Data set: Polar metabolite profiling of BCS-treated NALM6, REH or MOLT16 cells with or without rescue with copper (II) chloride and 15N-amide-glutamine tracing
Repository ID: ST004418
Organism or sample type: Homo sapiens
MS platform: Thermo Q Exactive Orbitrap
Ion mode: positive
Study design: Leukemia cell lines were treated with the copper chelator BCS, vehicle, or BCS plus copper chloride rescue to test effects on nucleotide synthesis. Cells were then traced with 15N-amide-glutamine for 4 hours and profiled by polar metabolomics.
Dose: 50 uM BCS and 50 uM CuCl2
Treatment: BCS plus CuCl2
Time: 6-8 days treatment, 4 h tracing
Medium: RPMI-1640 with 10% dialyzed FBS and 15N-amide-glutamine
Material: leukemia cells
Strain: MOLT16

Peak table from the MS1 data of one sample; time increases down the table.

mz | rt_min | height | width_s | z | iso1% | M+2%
176.140 | 12.73 | 6.2e4 | 26 | - | - | -
424.101 | 12.76 | 2.8e5 | 12 | 1 | 18 | -
304.022 | 12.76 | 1.8e5 | 18 | 1 | 20 | -
618.070 | 12.76 | 6.8e4 | 12 | - | - | -
442.958 | 12.76 | 6.6e4 | 15 | - | - | -
407.042 | 12.78 | 2.5e5 | 32 | 1 | 18 | -
284.991 | 12.78 | 2.3e5 | 18 | - | - | -
402.086 | 12.78 | 2.1e5 | 32 | 1 | 17 | -
464.940 | 12.78 | 1.8e5 | 17 | - | - | -
234.077 | 12.78 | 1.6e5 | 24 | - | - | -
259.938 | 12.78 | 1.3e5 | 20 | - | - | -
483.973 | 12.78 | 1.1e5 | 15 | - | - | -
343.026 | 12.78 | 9.0e4 | 26 | - | - | -
485.053 | 12.81 | 2.0e5 | 20 | 1 | 24 | -
321.044 | 12.81 | 1.2e5 | 27 | - | - | -
320.000 | 12.81 | 1.2e5 | 20 | - | - | -
480.098 | 12.83 | 3.7e5 | 18 | 1 | 19 | -
333.092 | 12.83 | 1.6e5 | 17 | - | - | -
184.181 | 12.83 | 8.6e4 | 465 | - | - | -
369.248 | 12.86 | 2.0e5 | 24 | - | - | -
463.071 | 12.86 | 1.4e5 | 21 | 1 | 25 | -
397.087 | 12.86 | 8.9e4 | 26 | - | - | -
70.065 | 12.86 | 6.4e4 | 17 | - | - | -
115.087 | 12.88 | 2.7e5 | 18 | - | - | -
383.936 | 12.88 | 6.7e4 | 11 | - | - | -
334.076 | 12.91 | 2.8e5 | 17 | 1 | 15 | -
511.092 | 12.96 | 7.5e4 | 30 | - | - | -
180.972 | 13.01 | 1.2e5 | 26 | - | - | -
223.020 | 13.01 | 6.7e4 | 24 | - | - | -
162.962 | 13.04 | 2.9e5 | 30 | - | - | -
446.094 | 13.04 | 1.8e5 | 17 | - | - | -
184.944 | 13.04 | 1.4e5 | 33 | - | - | -
536.008 | 13.04 | 8.2e4 | 26 | - | - | -
178.936 | 13.04 | 6.1e4 | 26 | - | - | -
433.038 | 13.04 | 6.1e4 | 38 | - | - | -
473.032 | 13.04 | 5.8e4 | 14 | - | - | -
253.103 | 13.06 | 3.6e5 | 35 | - | - | -
264.046 | 13.09 | 6.1e4 | 26 | - | - | -
321.964 | 13.11 | 6.7e4 | 21 | - | - | -
339.054 | 13.14 | 1.3e5 | 15 | - | - | -
